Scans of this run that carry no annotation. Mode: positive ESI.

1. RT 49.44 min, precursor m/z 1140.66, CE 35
# strong (> 25 %)
1081.63; 1082.63; 1121.61; 1122.59
# weak (≤ 25 %)
1010.45; 1011.53; 1053.50; 1054.66; 1111.62; 1112.62

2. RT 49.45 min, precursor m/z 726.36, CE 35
# strong (> 25 %)
609.29
# weak (≤ 25 %)
251.27; 579.77; 608.12; 611.55; 613.28; 627.37; 628.50; 698.59; 708.24

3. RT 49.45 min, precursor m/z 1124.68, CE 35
# strong (> 25 %)
1065.60; 1066.59; 1106.62
# weak (≤ 25 %)
864.61; 994.52; 995.68; 1037.66; 1038.61; 1096.74; 1105.63

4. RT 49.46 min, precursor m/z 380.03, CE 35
# strong (> 25 %)
311.92

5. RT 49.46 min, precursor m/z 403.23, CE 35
# strong (> 25 %)
328.93
# weak (≤ 25 %)
157.05; 213.01; 217.01; 259.01; 268.79; 272.98; 328.32; 360.86

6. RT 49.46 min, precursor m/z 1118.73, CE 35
# strong (> 25 %)
910.57; 948.53; 1008.43; 1028.98; 1089.34; 1091.66
# weak (≤ 25 %)
652.38; 898.85; 971.47; 990.70

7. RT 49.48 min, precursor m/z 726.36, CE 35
# strong (> 25 %)
608.39; 609.37
# weak (≤ 25 %)
220.05; 610.67; 612.45; 614.32; 626.75; 627.50; 628.33; 707.46

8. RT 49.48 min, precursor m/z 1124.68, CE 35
# strong (> 25 %)
1065.73; 1066.64; 1106.65
# weak (≤ 25 %)
994.70; 995.69; 1038.57; 1062.64; 1095.59; 1096.77; 1105.64

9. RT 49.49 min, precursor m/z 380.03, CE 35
# strong (> 25 %)
311.91
# weak (≤ 25 %)
310.17

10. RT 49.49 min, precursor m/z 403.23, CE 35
# strong (> 25 %)
328.82
# weak (≤ 25 %)
157.16; 213.01; 217.11; 268.89; 272.35; 272.97; 360.96

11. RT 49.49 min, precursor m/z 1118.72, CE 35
# strong (> 25 %)
632.18; 636.62; 722.42; 763.77; 813.80; 962.79; 1008.63; 1023.59; 1090.99; 1091.67

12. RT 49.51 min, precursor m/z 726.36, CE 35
# strong (> 25 %)
608.38; 609.33; 627.62
# weak (≤ 25 %)
425.28; 445.40; 466.82; 585.48; 626.97; 628.35; 707.72

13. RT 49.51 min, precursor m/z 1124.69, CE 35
# strong (> 25 %)
1065.66; 1066.63
# weak (≤ 25 %)
864.65; 994.58; 995.61; 1038.69; 1095.68; 1096.65; 1105.69; 1106.67

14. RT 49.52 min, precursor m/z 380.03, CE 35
# strong (> 25 %)
311.90

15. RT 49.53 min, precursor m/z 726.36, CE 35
# strong (> 25 %)
608.14; 609.18; 627.73; 707.60
# weak (≤ 25 %)
257.07; 352.50; 448.43; 628.58; 674.34; 708.55

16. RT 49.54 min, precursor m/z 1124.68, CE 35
# strong (> 25 %)
1065.59; 1066.62
# weak (≤ 25 %)
994.66; 995.64; 1037.63; 1038.62; 1095.62; 1096.73; 1105.65; 1106.63

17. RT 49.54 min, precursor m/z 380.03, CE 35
# strong (> 25 %)
311.96

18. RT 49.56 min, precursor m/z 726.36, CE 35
# strong (> 25 %)
609.37; 627.47; 707.31; 708.34
# weak (≤ 25 %)
399.32; 469.48; 515.44; 585.14; 608.24; 662.40

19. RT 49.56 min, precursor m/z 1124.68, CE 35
# strong (> 25 %)
1065.75; 1066.63
# weak (≤ 25 %)
863.54; 864.52; 994.59; 995.69; 1038.59; 1096.83; 1105.82; 1106.66

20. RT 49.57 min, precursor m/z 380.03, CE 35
# strong (> 25 %)
311.93

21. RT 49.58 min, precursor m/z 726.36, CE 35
# strong (> 25 %)
609.39
# weak (≤ 25 %)
432.86; 509.62; 608.32; 613.52; 627.36; 628.70; 634.72; 707.14; 709.43

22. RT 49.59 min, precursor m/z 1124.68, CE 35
# strong (> 25 %)
1065.66; 1066.63
# weak (≤ 25 %)
994.52; 995.53; 1037.66; 1038.64; 1095.62; 1096.66; 1105.65; 1106.62

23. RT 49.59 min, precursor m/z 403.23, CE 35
# strong (> 25 %)
329.00
# weak (≤ 25 %)
157.09; 212.94; 217.06; 268.83; 272.90; 328.37; 361.00

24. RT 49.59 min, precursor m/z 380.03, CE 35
# strong (> 25 %)
311.93

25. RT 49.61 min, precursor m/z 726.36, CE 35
# strong (> 25 %)
608.24; 609.29
# weak (≤ 25 %)
353.05; 511.48; 555.27; 627.32; 628.22; 671.34; 679.59; 707.49

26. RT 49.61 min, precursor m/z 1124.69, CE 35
# strong (> 25 %)
1065.58; 1066.66; 1106.67
# weak (≤ 25 %)
994.66; 995.70; 1037.71; 1038.67; 1095.60; 1096.77; 1105.72

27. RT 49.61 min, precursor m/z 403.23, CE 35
# strong (> 25 %)
328.93
# weak (≤ 25 %)
139.19; 156.94; 212.67; 217.04; 259.10; 268.73; 272.88; 361.03; 387.28

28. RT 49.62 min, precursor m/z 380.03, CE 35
# strong (> 25 %)
311.95

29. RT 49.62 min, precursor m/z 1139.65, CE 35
# strong (> 25 %)
1081.58; 1121.63
# weak (≤ 25 %)
914.51; 1010.49; 1053.71; 1082.55; 1111.72

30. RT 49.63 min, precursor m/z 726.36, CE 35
# strong (> 25 %)
608.36; 609.32
# weak (≤ 25 %)
386.97; 406.19; 503.22; 524.11; 613.29; 627.15; 628.41; 707.95

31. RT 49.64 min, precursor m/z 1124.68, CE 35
# strong (> 25 %)
1065.64; 1066.64; 1106.63
# weak (≤ 25 %)
994.57; 995.60; 1037.61; 1038.71; 1095.69; 1096.66; 1105.61

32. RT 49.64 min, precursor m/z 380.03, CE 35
# strong (> 25 %)
311.93

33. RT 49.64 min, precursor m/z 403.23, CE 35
# strong (> 25 %)
328.87
# weak (≤ 25 %)
216.90; 269.04; 360.82; 383.31; 384.23; 386.37; 387.07; 388.53; 403.15

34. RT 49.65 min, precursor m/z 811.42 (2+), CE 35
# strong (> 25 %)
680.49; 736.67; 737.49
# weak (≤ 25 %)
666.20; 679.76; 723.01; 788.25; 1164.55; 1165.60; 1222.62

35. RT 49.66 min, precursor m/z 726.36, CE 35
# strong (> 25 %)
608.23; 609.28; 628.12
# weak (≤ 25 %)
515.55; 516.33; 526.20; 614.43; 671.44; 673.45; 707.44

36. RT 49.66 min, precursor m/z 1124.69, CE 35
# strong (> 25 %)
1065.68; 1066.63; 1106.62
# weak (≤ 25 %)
994.57; 995.62; 1037.69; 1038.68; 1095.61; 1096.67; 1105.64

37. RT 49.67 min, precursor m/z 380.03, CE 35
# strong (> 25 %)
311.96

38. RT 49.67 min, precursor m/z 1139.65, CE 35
# strong (> 25 %)
1081.56; 1121.63
# weak (≤ 25 %)
914.46; 1010.62; 1053.59; 1082.56; 1111.71

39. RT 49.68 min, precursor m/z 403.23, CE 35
# strong (> 25 %)
328.97; 361.09; 388.02
# weak (≤ 25 %)
268.45; 272.82; 341.80; 347.11; 371.24; 375.40; 385.22

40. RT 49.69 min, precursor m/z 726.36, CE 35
# strong (> 25 %)
609.34; 627.41
# weak (≤ 25 %)
364.12; 409.61; 498.58; 524.91; 608.23; 628.62; 667.49; 707.35

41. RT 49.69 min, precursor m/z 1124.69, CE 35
# strong (> 25 %)
1065.67; 1066.63
# weak (≤ 25 %)
994.58; 995.60; 1037.76; 1038.69; 1095.64; 1096.75; 1105.72; 1106.64

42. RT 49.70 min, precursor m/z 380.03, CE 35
# strong (> 25 %)
311.97

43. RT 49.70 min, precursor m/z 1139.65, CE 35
# strong (> 25 %)
1081.61; 1121.63
# weak (≤ 25 %)
914.44; 1010.66; 1053.74; 1082.65; 1111.64; 1122.62

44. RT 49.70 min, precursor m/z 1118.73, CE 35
# strong (> 25 %)
602.38; 963.04; 980.73; 1008.49; 1021.74; 1075.65; 1090.14; 1091.67
# weak (≤ 25 %)
896.48; 1057.79

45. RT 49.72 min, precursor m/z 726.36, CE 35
# strong (> 25 %)
609.36
# weak (≤ 25 %)
514.62; 532.28; 585.25; 591.57; 608.31; 612.93; 627.58; 656.48; 708.66

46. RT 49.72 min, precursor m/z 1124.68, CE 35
# strong (> 25 %)
1065.61; 1066.60; 1106.67
# weak (≤ 25 %)
994.63; 995.68; 1037.69; 1038.62; 1095.59; 1096.70; 1105.68

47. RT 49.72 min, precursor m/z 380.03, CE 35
# strong (> 25 %)
311.93

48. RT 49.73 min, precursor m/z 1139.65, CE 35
# strong (> 25 %)
1081.56; 1121.60
# weak (≤ 25 %)
1010.67; 1053.62; 1082.69; 1111.68

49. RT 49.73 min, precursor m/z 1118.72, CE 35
# strong (> 25 %)
877.65; 962.44; 1075.89; 1091.57
# weak (≤ 25 %)
669.37; 729.42; 736.63; 1008.67; 1034.24; 1090.55

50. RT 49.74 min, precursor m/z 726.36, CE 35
# strong (> 25 %)
609.36
# weak (≤ 25 %)
533.57; 595.72; 608.24; 613.57; 627.57; 628.53; 655.14; 707.83; 708.61

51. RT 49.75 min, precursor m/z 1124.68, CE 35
# strong (> 25 %)
1065.67; 1066.65
# weak (≤ 25 %)
994.55; 995.62; 1037.60; 1038.67; 1095.64; 1096.72; 1105.67; 1106.66

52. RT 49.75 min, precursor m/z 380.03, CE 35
# strong (> 25 %)
311.94

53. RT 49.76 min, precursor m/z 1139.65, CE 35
# strong (> 25 %)
1081.56; 1121.62
# weak (≤ 25 %)
914.62; 1010.54; 1053.57; 1082.55; 1111.66

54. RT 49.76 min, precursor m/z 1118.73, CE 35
# strong (> 25 %)
1008.40; 1089.73; 1091.72
# weak (≤ 25 %)
588.32; 694.64; 821.48; 865.54; 895.32; 962.66; 1075.57

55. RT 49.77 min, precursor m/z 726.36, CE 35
# strong (> 25 %)
608.45; 609.16; 708.14
# weak (≤ 25 %)
432.56; 583.68; 586.61; 627.47; 628.49; 707.34; 709.29

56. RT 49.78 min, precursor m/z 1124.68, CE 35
# strong (> 25 %)
1065.61; 1066.62; 1106.67
# weak (≤ 25 %)
994.62; 995.63; 1037.64; 1038.57; 1095.59; 1096.64; 1105.71

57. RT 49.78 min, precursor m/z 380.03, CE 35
# strong (> 25 %)
311.93

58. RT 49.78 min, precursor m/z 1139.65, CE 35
# strong (> 25 %)
1081.57; 1121.58
# weak (≤ 25 %)
914.51; 1010.51; 1053.57; 1082.48; 1111.60; 1122.53

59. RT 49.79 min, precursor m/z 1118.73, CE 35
# strong (> 25 %)
910.60; 1091.69
# weak (≤ 25 %)
763.36; 840.66; 938.32; 947.52; 962.36; 1008.32; 1075.60; 1089.90

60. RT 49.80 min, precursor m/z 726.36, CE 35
# strong (> 25 %)
608.61; 609.34
# weak (≤ 25 %)
463.48; 585.34; 613.68; 614.34; 627.63; 654.71; 666.29; 707.80

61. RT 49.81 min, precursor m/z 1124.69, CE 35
# strong (> 25 %)
1065.66; 1066.63; 1106.66
# weak (≤ 25 %)
994.61; 995.71; 1037.62; 1038.66; 1095.61; 1096.62; 1105.65

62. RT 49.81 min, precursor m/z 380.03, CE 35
# strong (> 25 %)
311.98

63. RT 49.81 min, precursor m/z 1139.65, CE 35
# strong (> 25 %)
1081.56; 1121.63
# weak (≤ 25 %)
914.36; 1010.59; 1053.52; 1082.63; 1111.77

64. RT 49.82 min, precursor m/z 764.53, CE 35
# strong (> 25 %)
585.49
# weak (≤ 25 %)
307.22; 337.44; 554.76; 567.42; 623.43; 651.40; 705.82; 729.41; 746.53

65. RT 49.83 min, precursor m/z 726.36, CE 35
# strong (> 25 %)
609.28
# weak (≤ 25 %)
607.53; 608.43; 613.05; 627.46; 628.25; 635.29; 695.61; 707.45; 708.41

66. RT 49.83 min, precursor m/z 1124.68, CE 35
# strong (> 25 %)
1065.61; 1066.63
# weak (≤ 25 %)
864.43; 994.58; 995.67; 1038.66; 1095.68; 1096.62; 1105.76; 1106.65

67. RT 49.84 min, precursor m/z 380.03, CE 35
# strong (> 25 %)
311.93

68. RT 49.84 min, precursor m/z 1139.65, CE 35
# strong (> 25 %)
1081.56; 1121.58
# weak (≤ 25 %)
914.56; 1010.64; 1053.56; 1082.50; 1111.59

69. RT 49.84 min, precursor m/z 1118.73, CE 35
# strong (> 25 %)
809.49; 895.65; 914.81; 962.80; 1008.76; 1075.89; 1091.79
# weak (≤ 25 %)
1089.24; 1090.85; 1101.52

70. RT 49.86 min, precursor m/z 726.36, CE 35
# strong (> 25 %)
609.27
# weak (≤ 25 %)
413.22; 608.20; 613.33; 627.53; 637.47; 665.43; 681.20; 707.41; 708.70

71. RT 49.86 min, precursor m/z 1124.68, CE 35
# strong (> 25 %)
1065.63; 1066.61
# weak (≤ 25 %)
994.71; 995.70; 1037.67; 1038.64; 1095.64; 1096.63; 1105.71; 1106.65

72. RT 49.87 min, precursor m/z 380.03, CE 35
# strong (> 25 %)
311.95

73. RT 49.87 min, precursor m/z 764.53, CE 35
# strong (> 25 %)
585.44
# weak (≤ 25 %)
335.49; 484.31; 567.49; 601.32; 652.48; 666.42; 710.67; 729.12; 746.43

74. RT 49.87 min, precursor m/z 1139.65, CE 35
# strong (> 25 %)
1081.54; 1121.60
# weak (≤ 25 %)
1010.67; 1053.60; 1082.58; 1111.63

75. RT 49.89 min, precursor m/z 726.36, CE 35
# strong (> 25 %)
608.91
# weak (≤ 25 %)
229.56; 437.79; 515.39; 613.26; 627.73; 662.44; 681.52; 707.57; 708.41

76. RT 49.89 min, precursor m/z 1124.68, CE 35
# strong (> 25 %)
1065.61; 1066.64; 1106.61
# weak (≤ 25 %)
994.63; 995.63; 1037.70; 1038.69; 1095.60; 1096.66; 1105.60

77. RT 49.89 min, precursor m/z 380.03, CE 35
# strong (> 25 %)
311.93

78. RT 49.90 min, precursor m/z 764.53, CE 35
# strong (> 25 %)
585.49
# weak (≤ 25 %)
484.25; 493.40; 567.56; 651.35; 652.46; 666.29; 705.36; 729.30; 745.92

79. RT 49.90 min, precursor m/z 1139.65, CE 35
# strong (> 25 %)
1081.52; 1121.59
# weak (≤ 25 %)
914.50; 1010.48; 1053.60; 1082.70; 1111.68

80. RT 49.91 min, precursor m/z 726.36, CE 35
# strong (> 25 %)
608.26; 609.37; 707.32
# weak (≤ 25 %)
595.83; 613.54; 627.98; 628.70; 680.06; 708.59; 709.79

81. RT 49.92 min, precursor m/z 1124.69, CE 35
# strong (> 25 %)
1065.76; 1066.64; 1106.72
# weak (≤ 25 %)
899.59; 994.71; 995.65; 1038.73; 1067.57; 1096.69; 1105.81

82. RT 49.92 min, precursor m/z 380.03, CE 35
# strong (> 25 %)
311.90

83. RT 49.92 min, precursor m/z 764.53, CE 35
# strong (> 25 %)
585.54
# weak (≤ 25 %)
283.24; 333.35; 335.37; 398.28; 475.50; 567.37; 705.80; 729.37; 747.43

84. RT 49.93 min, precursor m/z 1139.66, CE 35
# strong (> 25 %)
1081.58; 1121.65
# weak (≤ 25 %)
914.45; 1010.48; 1053.79; 1082.61; 1111.68

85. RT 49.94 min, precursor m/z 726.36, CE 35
# strong (> 25 %)
608.27; 609.28; 627.44; 707.38
# weak (≤ 25 %)
369.35; 412.42; 449.14; 628.08; 669.66; 708.48

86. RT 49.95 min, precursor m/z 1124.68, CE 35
# strong (> 25 %)
1065.62; 1066.63
# weak (≤ 25 %)
994.54; 995.55; 1037.67; 1038.72; 1095.68; 1096.59; 1105.68; 1106.65

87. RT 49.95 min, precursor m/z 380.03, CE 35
# strong (> 25 %)
311.96

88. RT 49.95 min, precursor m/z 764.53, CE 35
# strong (> 25 %)
585.46
# weak (≤ 25 %)
335.28; 461.59; 515.71; 567.44; 652.24; 669.04; 729.42; 745.80; 747.00

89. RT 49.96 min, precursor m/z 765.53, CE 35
# strong (> 25 %)
540.29; 568.42; 585.53; 586.37; 626.73; 653.58; 655.51; 707.80; 733.45; 737.36

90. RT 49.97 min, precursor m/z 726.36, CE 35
# strong (> 25 %)
608.40; 609.34
# weak (≤ 25 %)
335.25; 470.23; 607.40; 613.58; 627.79; 642.04; 679.42; 708.32

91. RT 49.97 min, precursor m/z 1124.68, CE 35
# strong (> 25 %)
1065.60; 1066.63
# weak (≤ 25 %)
994.61; 995.63; 1037.64; 1038.66; 1095.67; 1096.65; 1105.63; 1106.60

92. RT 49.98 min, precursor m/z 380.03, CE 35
# strong (> 25 %)
311.95

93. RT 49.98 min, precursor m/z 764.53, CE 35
# strong (> 25 %)
585.52
# weak (≤ 25 %)
377.67; 475.33; 554.65; 567.58; 592.08; 666.41; 693.27; 729.41; 746.49

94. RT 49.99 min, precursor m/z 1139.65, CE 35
# strong (> 25 %)
1081.59; 1121.60
# weak (≤ 25 %)
914.63; 1010.66; 1053.60; 1082.59; 1111.72; 1122.45

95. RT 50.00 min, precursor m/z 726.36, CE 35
# strong (> 25 %)
608.28; 609.27
# weak (≤ 25 %)
570.67; 595.57; 613.49; 614.32; 627.77; 628.43; 679.88; 707.65

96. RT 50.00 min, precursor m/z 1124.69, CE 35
# strong (> 25 %)
1065.68; 1066.62; 1106.60
# weak (≤ 25 %)
994.53; 995.58; 1037.65; 1038.60; 1095.70; 1096.64; 1105.63

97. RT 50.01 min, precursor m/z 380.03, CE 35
# strong (> 25 %)
311.95

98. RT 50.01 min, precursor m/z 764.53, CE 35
# strong (> 25 %)
585.52
# weak (≤ 25 %)
475.48; 548.66; 567.32; 650.49; 652.56; 706.54; 711.40; 729.35; 746.46

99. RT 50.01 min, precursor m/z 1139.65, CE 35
# strong (> 25 %)
1081.58; 1121.60
# weak (≤ 25 %)
1010.51; 1053.58; 1082.58; 1111.71

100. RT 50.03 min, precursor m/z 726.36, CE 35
# strong (> 25 %)
608.61; 609.40; 707.68
# weak (≤ 25 %)
585.38; 613.53; 618.48; 628.29; 632.50; 708.86; 720.58

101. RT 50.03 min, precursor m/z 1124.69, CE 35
# strong (> 25 %)
1065.63; 1066.62; 1106.63
# weak (≤ 25 %)
994.56; 995.54; 1037.67; 1038.62; 1095.62; 1096.70; 1105.66

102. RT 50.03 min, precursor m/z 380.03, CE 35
# strong (> 25 %)
311.89

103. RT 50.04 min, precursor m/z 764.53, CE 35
# strong (> 25 %)
585.38
# weak (≤ 25 %)
335.09; 337.40; 553.50; 567.46; 651.77; 652.63; 720.36; 729.33; 746.53

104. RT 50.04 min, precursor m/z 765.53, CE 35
# strong (> 25 %)
408.93; 540.32; 551.49; 585.53; 586.42; 653.57; 655.53; 685.86; 707.45; 747.51

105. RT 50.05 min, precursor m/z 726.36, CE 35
# strong (> 25 %)
608.35; 609.31; 627.14
# weak (≤ 25 %)
388.92; 403.59; 409.36; 509.46; 628.53; 707.22; 709.71

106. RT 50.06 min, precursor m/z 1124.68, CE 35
# strong (> 25 %)
1065.67; 1066.65; 1106.68
# weak (≤ 25 %)
994.58; 995.66; 1037.68; 1038.68; 1095.68; 1096.69; 1105.70

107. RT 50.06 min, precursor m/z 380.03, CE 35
# strong (> 25 %)
311.97

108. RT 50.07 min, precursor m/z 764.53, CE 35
# strong (> 25 %)
585.39
# weak (≤ 25 %)
442.35; 567.35; 581.34; 651.37; 652.27; 665.76; 728.96; 729.62; 746.50

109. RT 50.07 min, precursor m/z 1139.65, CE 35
# strong (> 25 %)
1081.61; 1121.59
# weak (≤ 25 %)
914.45; 1010.58; 1053.57; 1077.56; 1082.64; 1111.63; 1122.63

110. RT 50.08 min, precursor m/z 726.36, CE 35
# strong (> 25 %)
609.11
# weak (≤ 25 %)
281.05; 352.97; 513.76; 557.19; 627.44; 628.30; 662.48; 707.50; 722.96

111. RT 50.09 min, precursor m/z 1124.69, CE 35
# strong (> 25 %)
1065.67; 1066.64; 1106.61
# weak (≤ 25 %)
994.56; 995.67; 1037.66; 1038.63; 1095.59; 1096.61; 1105.62

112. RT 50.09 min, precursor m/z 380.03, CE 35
# strong (> 25 %)
311.89

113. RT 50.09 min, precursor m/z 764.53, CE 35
# strong (> 25 %)
585.41
# weak (≤ 25 %)
307.19; 335.21; 553.48; 567.35; 651.22; 705.54; 723.40; 729.27; 746.59

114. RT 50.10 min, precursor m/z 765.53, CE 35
# strong (> 25 %)
387.29; 423.02; 442.13; 513.48; 554.15; 586.56; 655.39; 667.58; 719.13; 747.52

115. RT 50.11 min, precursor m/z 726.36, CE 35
# strong (> 25 %)
608.22; 609.40; 627.55
# weak (≤ 25 %)
405.14; 461.57; 513.47; 613.32; 698.57; 707.45; 708.58

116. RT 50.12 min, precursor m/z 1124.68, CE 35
# strong (> 25 %)
1065.63; 1066.61; 1106.68
# weak (≤ 25 %)
864.57; 994.64; 995.71; 1037.55; 1038.60; 1096.61; 1105.65

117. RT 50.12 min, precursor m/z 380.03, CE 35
# strong (> 25 %)
311.94

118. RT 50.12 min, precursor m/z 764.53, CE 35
# strong (> 25 %)
585.45
# weak (≤ 25 %)
433.51; 469.33; 539.92; 567.62; 651.51; 677.52; 729.49; 745.76; 746.76
